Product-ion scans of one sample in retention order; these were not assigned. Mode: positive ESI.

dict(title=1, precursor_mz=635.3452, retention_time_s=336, peakList=[(635.3417,100),(633.3719,18),(615.3505,8),(447.2211,20),(401.2634,15),(380.1266,8),(273.1180,8),(262.1137,8),(245.0672,9),(243.1322,8),(227.1268,15),(205.1209,8),(169.1007,8),(137.1009,8)])

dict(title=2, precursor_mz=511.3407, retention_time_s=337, peakList=[(511.3397,100),(509.3414,10),(509.2644,5),(493.2936,5),(491.2899,5),(485.1046,5),(415.2069,10),(321.1465,4),(313.1890,5),(239.2107,6),(217.0455,5),(191.1036,5),(155.1122,5),(129.0908,5)])

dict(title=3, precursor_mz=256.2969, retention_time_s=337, peakList=[(256.2989,100),(253.1580,1),(240.2279,7),(232.0448,2),(221.1856,8),(213.9282,3),(203.1751,2),(193.1934,3),(125.1000,7),(122.0645,5)])

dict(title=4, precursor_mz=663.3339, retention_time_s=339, peakList=[(663.3342,100),(661.4094,9),(661.3702,9),(475.2274,8),(439.1970,5),(437.2233,9),(414.2691,5),(337.1614,5),(332.1884,5),(289.1765,5),(264.0485,5),(250.1478,5),(249.1119,11),(211.0884,5)])

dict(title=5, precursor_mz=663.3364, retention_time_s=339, peakList=[(663.3378,100),(661.4460,6),(661.4050,7),(627.4162,7),(475.2299,9),(474.3082,6),(400.3105,5),(393.3030,5),(371.2217,8),(271.1303,8),(250.1154,6),(249.1060,14),(244.1730,5),(128.0839,5)])

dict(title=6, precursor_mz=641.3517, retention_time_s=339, peakList=[(641.3580,31),(639.3640,26),(623.3499,52),(453.2451,42),(435.2749,23),(397.2213,86),(385.2247,30),(242.1603,22),(241.1246,23),(228.1318,26),(227.1254,100),(183.0934,34),(171.0977,30),(133.0976,23)])

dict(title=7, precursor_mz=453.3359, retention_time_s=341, peakList=[(453.3311,100),(436.3311,14),(435.3178,28),(414.2787,13),(352.2289,13),(327.2003,15),(261.1841,14),(233.1460,13),(228.1936,12),(222.1489,12),(218.2033,18),(169.1193,13),(159.0758,13),(109.1015,13)])

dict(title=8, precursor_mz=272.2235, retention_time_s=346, peakList=[(255.2229,22),(250.0371,19),(248.0810,22),(241.9917,13),(239.2006,24),(239.0874,27),(230.1428,42),(200.0299,22),(183.1823,33),(177.1652,23),(171.1435,24),(157.1297,20),(90.0562,100)])

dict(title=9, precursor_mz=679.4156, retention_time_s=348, peakList=[(679.4174,100),(677.3738,10),(661.3888,2),(643.4150,2),(581.3187,2),(492.3228,4),(491.3148,7),(489.2878,2),(477.2933,2),(468.2512,2),(449.2690,2),(385.2107,2),(193.0852,2),(107.0852,2)])

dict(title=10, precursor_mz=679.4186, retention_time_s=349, peakList=[(679.4184,100),(677.3946,5),(677.3531,3),(676.4241,1),(492.3196,2),(491.3112,15),(478.3018,2),(477.3167,2),(473.3373,1),(435.0858,1),(421.2350,2),(321.1465,1),(279.1393,2),(117.0862,2)])

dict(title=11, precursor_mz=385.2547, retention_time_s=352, peakList=[(385.2533,100),(383.2877,7),(383.2010,5),(365.2813,4),(362.1552,10),(267.1630,12),(265.2160,6),(253.2030,14),(221.1818,6),(195.1627,8),(165.0936,9),(159.1121,11),(134.1083,13)])

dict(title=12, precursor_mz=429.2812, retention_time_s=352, peakList=[(429.2802,100),(413.3406,9),(311.1899,7),(299.1698,11),(245.0674,8),(241.1323,7),(205.1723,9),(201.1269,8),(179.0689,7),(169.1216,10),(165.0628,9),(161.1354,8),(141.0912,8),(91.0549,12)])

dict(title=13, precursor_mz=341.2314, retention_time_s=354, peakList=[(338.2090,58),(301.2566,74),(298.3121,41),(297.2358,72),(281.0883,65),(249.1600,58),(230.1761,38),(175.1124,100),(173.9908,88),(145.0935,55),(106.0503,90)])

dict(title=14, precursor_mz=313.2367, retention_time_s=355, peakList=[(313.2329,100),(311.1639,12),(297.2357,6),(295.2262,16),(285.2600,14),(255.2244,6),(254.1580,5),(249.1846,6),(220.2099,8),(193.1542,6),(177.0620,9),(155.0599,7),(151.0725,9),(149.1342,9)])

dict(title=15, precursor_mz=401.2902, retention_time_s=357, peakList=[(401.2892,100),(399.2155,8),(399.1636,12),(383.2633,11),(381.3955,6),(342.0931,9),(297.2973,5),(297.0557,6),(296.2891,21),(283.2665,5),(261.1815,5),(260.0619,10),(209.1181,7),(137.0970,7)])

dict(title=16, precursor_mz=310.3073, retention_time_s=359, peakList=[(310.3110,100),(295.2178,7),(291.2001,8),(280.3010,12),(237.2237,10),(234.2184,8),(229.0219,9),(209.1157,11),(166.0921,15),(153.1595,9),(143.1006,15),(135.0796,16),(97.0962,9),(93.0660,11)])

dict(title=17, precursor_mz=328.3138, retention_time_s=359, peakList=[(328.3175,13),(312.3167,7),(311.3182,26),(311.0145,5),(310.3107,100),(309.2606,7),(309.2196,6),(292.2982,16),(284.2615,6),(280.2957,14),(210.1302,7),(161.1001,7),(124.1184,6),(97.0998,5)])

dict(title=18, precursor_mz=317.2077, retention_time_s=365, peakList=[(317.2119,100),(255.2469,5),(254.2468,72),(253.7223,6),(234.2297,7),(169.1199,10),(120.9609,13),(106.0820,8),(105.0676,7)])

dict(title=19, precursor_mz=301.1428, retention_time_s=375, peakList=[(301.1439,100),(299.3482,9),(298.1067,7),(285.2209,10),(283.2320,6),(277.2682,7),(265.2426,6),(258.2469,7),(207.1352,8),(203.0912,7),(171.1017,8),(171.0119,8),(151.1131,5),(145.0968,6)])

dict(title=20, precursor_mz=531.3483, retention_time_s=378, peakList=[(531.3488,100),(529.3153,10),(513.3419,11),(482.3549,4),(387.2499,8),(371.2378,4),(369.2202,6),(343.2504,5),(249.1857,4),(227.1268,14),(217.1373,4),(184.1331,4),(155.1050,5),(121.0974,4)])

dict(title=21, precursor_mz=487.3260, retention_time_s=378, peakList=[(487.3254,100),(485.3297,6),(470.3207,6),(403.3000,8),(343.1484,7),(271.2102,6),(250.1991,7),(227.1997,7),(209.1180,7),(191.1433,7),(173.0864,7),(169.0831,8),(123.1105,7),(123.0803,7)])

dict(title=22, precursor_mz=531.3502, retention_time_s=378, peakList=[(531.3495,100),(529.3596,10),(529.3317,10),(514.3501,11),(513.3436,20),(495.2860,9),(372.2473,10),(371.2440,21),(369.2250,17),(343.2465,20),(284.1176,8),(227.1251,10),(201.1434,9),(183.1296,8)])

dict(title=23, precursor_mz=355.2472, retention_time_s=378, peakList=[(355.2464,100),(353.2815,9),(350.3250,19),(332.3105,16),(331.3022,74),(301.2861,9),(301.0884,8),(257.0843,9),(254.2912,9),(199.0045,13),(124.1191,9),(117.0830,14),(101.0407,9),(99.0622,14)])

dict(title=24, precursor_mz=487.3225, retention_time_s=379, peakList=[(487.3279,100),(485.3529,8),(449.3197,9),(373.2252,9),(361.2386,8),(354.3023,8),(327.2589,8),(327.2201,8),(258.1576,8),(257.2477,8),(181.1573,7),(159.1180,15),(133.0870,9),(97.0682,10)])

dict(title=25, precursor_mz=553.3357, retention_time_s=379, peakList=[(553.3279,100),(551.3590,12),(393.2198,16),(388.2466,11),(380.2979,12),(365.2380,14),(335.2120,13),(303.0745,12),(236.1365,12),(228.1305,12),(227.2030,18),(211.0869,17),(125.0960,12),(115.0359,13)])

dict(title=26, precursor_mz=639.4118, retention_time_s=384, peakList=[(639.4067,100),(637.4001,13),(636.3786,6),(636.3423,4),(623.4502,6),(553.3046,5),(453.3479,3),(415.2954,4),(243.1169,5),(201.1588,4),(189.1619,4),(133.0827,4),(125.0752,3),(123.0474,4)])

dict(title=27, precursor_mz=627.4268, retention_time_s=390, peakList=[(627.4240,58),(610.4155,58),(609.4088,100),(591.4011,20),(454.2865,23),(453.3594,20),(417.3212,20),(407.3376,24),(298.1811,22),(249.1150,26),(241.1618,33),(216.1507,21),(167.1053,24),(131.0878,20)])

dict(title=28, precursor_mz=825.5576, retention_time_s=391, peakList=[(825.5529,100),(823.6179,3),(823.5244,4),(823.4575,4),(822.5942,8),(821.5941,4),(679.4210,3),(662.4992,4),(621.3771,3),(505.2688,3),(415.2418,3),(283.1674,3),(197.1012,3),(89.0565,3)])

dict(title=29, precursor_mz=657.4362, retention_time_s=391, peakList=[(655.4111,26),(639.4123,76),(622.4515,22),(597.3994,24),(483.3112,23),(453.3295,31),(451.3213,100),(434.3170,32),(433.3114,23),(391.3019,24),(235.1114,31),(225.1252,41),(158.1026,23),(95.0853,36)])

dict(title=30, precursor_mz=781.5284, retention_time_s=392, peakList=[(781.5242,100),(779.4144,4),(778.6010,3),(778.4372,3),(777.5743,4),(724.4797,3),(694.0032,4),(373.2221,3),(324.7839,3),(310.2091,3),(283.0021,5),(275.2046,3),(175.1521,3),(153.0786,4)])

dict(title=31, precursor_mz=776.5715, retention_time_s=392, peakList=[(776.5681,100),(774.4356,14),(773.4733,10),(763.4186,11),(533.3276,11),(295.1317,11),(253.1604,11),(247.1584,11),(241.1781,10),(221.1456,16),(213.1138,12),(184.0762,10),(177.1165,23),(133.0845,15)])

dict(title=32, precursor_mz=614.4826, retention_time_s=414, peakList=[(614.4880,100),(597.4724,34),(437.3399,19),(435.3217,18),(415.2386,24),(379.3131,15),(283.2650,49),(237.1617,17),(177.1239,16),(177.1089,24),(175.0978,20),(133.0836,51),(125.0947,15),(117.0932,20)])

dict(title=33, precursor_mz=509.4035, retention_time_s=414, peakList=[(509.4083,93),(507.3590,36),(507.3160,22),(327.2048,50),(315.2832,30),(309.1678,19),(255.2343,32),(217.0217,18),(189.1626,25),(186.1118,20),(177.1154,100),(133.0865,53),(105.0689,32),(100.1210,17)])

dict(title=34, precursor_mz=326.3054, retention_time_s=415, peakList=[(326.3098,100),(312.1799,16),(309.2796,16),(308.2997,23),(307.2654,90),(290.2583,16),(285.2755,12),(283.2541,17),(280.1575,19),(242.9390,13),(135.1103,14),(127.0754,14),(109.0982,22),(95.0831,22)])

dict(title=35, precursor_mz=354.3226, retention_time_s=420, peakList=[(337.1663,11),(332.3083,36),(331.3034,100),(326.2588,8),(313.2958,15),(231.1328,8),(225.2276,11),(217.1952,8),(209.0649,7),(153.0961,11),(125.1377,8),(115.1155,12),(113.0849,8),(109.0950,9)])

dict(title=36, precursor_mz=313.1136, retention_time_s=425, peakList=[(311.1633,6),(301.0642,15),(300.0643,24),(299.0626,100),(284.0266,9),(283.0276,23),(282.0512,4),(281.0493,10),(277.2465,2),(266.9964,9),(265.0185,5),(226.0448,3),(225.0411,10),(207.0249,2)])

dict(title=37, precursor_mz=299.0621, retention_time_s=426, peakList=[(299.0592,100),(285.0258,11),(283.1773,8),(283.0265,15),(267.9903,11),(267.0110,9),(257.2618,9),(256.2556,11),(251.9887,8),(249.9927,7),(225.0426,15),(207.0305,11),(205.0219,8),(101.0275,14)])

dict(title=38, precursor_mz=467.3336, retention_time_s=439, peakList=[(467.3317,100),(465.3402,21),(325.2709,18),(313.2080,13),(306.2730,7),(266.2004,8),(265.1039,8),(249.1835,11),(247.1767,8),(229.1909,8),(172.1376,8),(145.0715,14),(143.0689,11),(138.1358,8)])

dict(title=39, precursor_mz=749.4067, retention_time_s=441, peakList=[(749.4092,100),(747.5375,5),(747.4625,7),(673.4338,5),(649.4820,5),(639.4245,5),(630.4801,7),(629.4591,16),(443.2559,6),(399.2689,4),(325.2782,5),(264.2451,5),(196.1344,5),(177.1183,5)])

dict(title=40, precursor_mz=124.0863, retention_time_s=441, peakList=[(124.0869,100),(108.0587,5)])

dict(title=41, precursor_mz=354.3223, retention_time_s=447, peakList=[(354.3211,100),(349.3111,19),(334.2506,15),(332.3078,60),(331.3060,98),(314.3069,23),(313.2841,54),(295.2929,18),(293.1620,15),(267.1519,13),(209.1499,16),(173.1266,15),(115.0559,21),(113.0758,15)])

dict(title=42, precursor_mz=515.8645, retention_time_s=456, peakList=[(514.3507,44),(513.3530,46),(507.3377,27),(459.2789,32),(386.2477,24),(313.3173,44),(246.1507,26),(239.1494,36),(221.1390,33),(177.1086,87),(175.0987,27),(164.1046,26),(133.0872,52),(89.0603,100)])

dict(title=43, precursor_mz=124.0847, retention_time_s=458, peakList=[(124.0865,100),(124.0400,21)])

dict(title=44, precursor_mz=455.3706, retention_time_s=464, peakList=[(455.3751,100),(453.2252,12),(413.3819,6),(327.0582,6),(313.2732,8),(261.2538,7),(239.2497,6),(211.1244,6),(190.1597,8),(141.1250,6),(125.0838,6),(97.1005,9),(95.0832,6),(87.0486,9)])

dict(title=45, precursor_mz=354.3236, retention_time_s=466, peakList=[(350.3129,4),(349.3173,8),(332.3021,36),(331.3011,100),(314.2835,6),(313.2852,14),(295.2811,8),(183.1398,4),(163.1507,4),(132.0904,4),(113.0807,4),(95.0887,4),(95.0177,8),(75.0276,6)])

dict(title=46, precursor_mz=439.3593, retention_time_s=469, peakList=[(315.2235,95),(301.2859,93),(267.1172,62),(255.2095,75),(245.1593,66),(219.1744,73),(205.1173,93),(203.1770,100),(203.1379,59),(179.1816,81),(179.1473,82),(178.0129,71),(176.1497,78),(95.0845,88)])

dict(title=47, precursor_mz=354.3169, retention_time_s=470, peakList=[(354.3181,73),(349.3116,9),(332.3050,16),(331.3000,100),(314.2948,9),(313.2941,18),(230.1359,7),(161.1072,7),(123.0745,6),(117.0729,8),(111.0634,6),(109.1046,7),(107.0490,16),(97.0448,7)])

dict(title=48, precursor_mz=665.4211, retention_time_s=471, peakList=[(665.4252,100),(663.4686,20),(477.2704,8),(397.8113,7),(385.2281,7),(297.2552,8),(261.1008,7),(253.1806,8),(233.1739,8),(211.0917,8),(177.1014,10),(168.0757,10),(103.1015,9),(97.0979,8)])

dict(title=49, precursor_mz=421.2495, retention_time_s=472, peakList=[(421.2491,100),(419.3731,26),(310.1241,17),(309.1140,42),(196.9996,17),(195.1180,20),(190.0566,17),(187.1504,12),(160.0925,12),(138.9015,15),(135.1122,13),(133.0855,22),(125.0460,15),(95.0894,21)])

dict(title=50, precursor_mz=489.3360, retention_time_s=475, peakList=[(489.3299,85),(486.4002,7),(470.2499,7),(455.3913,8),(377.2072,17),(266.0815,16),(265.0806,100),(227.1956,8),(213.1617,7),(189.1019,7),(185.1145,10),(177.1093,8),(127.1473,8),(119.0871,8)])

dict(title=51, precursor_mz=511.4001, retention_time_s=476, peakList=[(511.3983,100),(509.3789,5),(454.3362,4),(451.3503,4),(427.3023,3),(409.3469,3),(355.2605,4),(281.2149,3),(263.1967,4),(254.1413,4),(230.0983,3),(203.1844,5),(188.1038,4),(177.1125,6)])

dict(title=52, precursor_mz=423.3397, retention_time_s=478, peakList=[(423.3416,100),(387.2018,4),(295.1927,4),(252.1293,4),(203.1780,6),(202.1694,4),(187.1428,5),(183.1163,5),(175.1494,5),(137.1313,6),(117.0920,4),(97.1029,4),(95.0527,5),(91.0516,5)])

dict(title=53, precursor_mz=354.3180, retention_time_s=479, peakList=[(354.3186,68),(349.3283,5),(333.3082,6),(332.2991,15),(331.3018,100),(315.2929,4),(314.2994,10),(313.2898,13),(210.1761,5),(141.1095,6),(139.0723,5),(129.0790,5),(117.0735,4),(107.0490,6)])

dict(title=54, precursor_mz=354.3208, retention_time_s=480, peakList=[(354.3192,100),(349.3121,6),(332.3050,18),(331.3023,88),(314.2971,7),(313.2863,15),(291.1490,5),(229.1558,6),(165.0934,5),(147.0887,8),(131.0844,7),(118.0760,13),(103.0587,4),(77.0078,5)])

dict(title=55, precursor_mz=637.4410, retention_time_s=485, peakList=[(637.4420,100),(635.4549,13),(635.4049,17),(635.3614,6),(493.3309,5),(465.3208,6),(449.3313,6),(312.2966,5),(301.1953,6),(225.0909,7),(212.1034,7),(191.1384,5),(184.1089,6),(167.1018,5)])

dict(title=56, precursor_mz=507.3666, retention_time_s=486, peakList=[(507.3638,100),(505.3515,18),(450.3159,8),(427.3661,7),(353.3101,7),(322.1663,8),(251.1291,13),(195.0990,6),(171.1340,7),(133.0818,9),(109.0974,7),(106.0378,6),(89.0547,6),(82.9441,7)])

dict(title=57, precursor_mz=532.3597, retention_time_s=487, peakList=[(532.3582,100),(530.3834,9),(529.8801,10),(525.2893,8),(521.8717,11),(521.3694,15),(421.2402,5),(245.1384,5),(232.1277,7),(221.1388,12),(177.1115,18),(133.0858,28),(117.0872,5),(89.0598,8)])

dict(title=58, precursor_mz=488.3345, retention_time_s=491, peakList=[(488.3311,100),(481.2629,32),(480.2622,32),(425.3689,38),(419.2304,48),(351.2082,42),(336.7535,33),(333.1877,40),(331.1700,40),(251.1187,35),(235.1391,43),(233.1115,79),(232.1321,32),(177.1117,68)])

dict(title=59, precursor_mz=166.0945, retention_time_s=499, peakList=[(166.0970,100),(124.0863,40)])

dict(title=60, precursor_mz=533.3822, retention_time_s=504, peakList=[(533.3857,100),(530.5157,5),(499.2496,5),(469.9355,5),(423.8520,5),(369.1949,5),(331.3005,5),(282.2753,9),(261.0667,10),(233.1174,7),(227.1977,5),(222.2351,6),(177.0857,5),(151.0968,6)])

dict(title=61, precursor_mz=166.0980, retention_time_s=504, peakList=[(166.0988,100),(151.0133,9),(124.0875,46)])

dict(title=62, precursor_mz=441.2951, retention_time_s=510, peakList=[(441.3014,100),(425.9556,6),(425.3710,5),(399.2198,5),(380.0995,6),(358.9422,8),(316.1493,5),(315.1613,10),(309.1708,6),(299.2315,6),(233.2247,8),(171.0118,11),(157.0948,10),(116.0768,8)])

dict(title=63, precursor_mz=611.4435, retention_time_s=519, peakList=[(611.4473,100),(609.4468,3),(609.3207,3),(596.4650,3),(441.2991,3),(371.0961,3),(259.2444,3),(209.1178,2),(164.0716,3),(163.0981,4),(161.1185,3),(124.0885,2),(115.0775,2),(101.0925,2)])

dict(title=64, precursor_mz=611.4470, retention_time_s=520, peakList=[(611.4518,100),(609.4626,3),(490.2196,2),(448.7631,2),(447.3067,1),(441.3183,2),(411.3520,2),(356.0641,2),(307.2077,2),(292.2029,2),(285.2366,2),(235.0939,2),(207.1722,2),(83.0113,2)])

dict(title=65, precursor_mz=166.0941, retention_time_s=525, peakList=[(166.0964,100),(147.0633,2),(126.9379,1),(125.0901,1),(125.0691,2),(124.0844,12),(85.0376,3),(83.0638,3)])

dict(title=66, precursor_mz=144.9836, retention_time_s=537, peakList=[(144.9803,99),(122.9686,21),(121.9650,100),(104.0445,35),(103.9587,7),(85.0362,11)])

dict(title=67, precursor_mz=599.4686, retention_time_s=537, peakList=[(413.3660,6),(412.3652,27),(411.3612,100),(317.1708,13),(307.2625,2),(295.1862,2),(183.1002,3)])

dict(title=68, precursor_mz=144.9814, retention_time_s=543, peakList=[(144.9832,84),(122.9734,10),(121.9656,100),(105.9703,3),(104.0432,20),(85.0388,3)])

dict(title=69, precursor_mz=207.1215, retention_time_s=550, peakList=[(207.1237,100),(167.0975,9),(166.1162,5),(166.0937,12),(165.1132,26),(124.0956,6)])

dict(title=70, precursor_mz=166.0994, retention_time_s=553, peakList=[(166.0977,100),(149.0649,2),(148.0877,3),(125.0872,3),(124.0869,23),(84.0415,3)])

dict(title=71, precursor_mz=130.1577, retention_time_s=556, peakList=[(130.1584,100),(87.0214,7)])

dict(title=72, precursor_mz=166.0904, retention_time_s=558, peakList=[(151.0146,11),(149.0888,13),(124.0884,100),(120.0779,8),(109.0005,14),(107.0602,14),(85.0407,9)])

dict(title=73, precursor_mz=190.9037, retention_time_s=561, peakList=[(174.0675,65),(174.0362,48),(173.0791,48),(108.9093,28),(104.0074,100)])

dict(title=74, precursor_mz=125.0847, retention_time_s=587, peakList=[(125.0860,100),(83.0579,4)])

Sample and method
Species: Homo sapiens
Mass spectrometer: maXis
Preparation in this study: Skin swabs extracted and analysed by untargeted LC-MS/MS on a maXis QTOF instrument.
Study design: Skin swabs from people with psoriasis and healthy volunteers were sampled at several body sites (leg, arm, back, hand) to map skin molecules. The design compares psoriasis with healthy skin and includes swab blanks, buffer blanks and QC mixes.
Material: skin swab
Clinical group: healthy
Study: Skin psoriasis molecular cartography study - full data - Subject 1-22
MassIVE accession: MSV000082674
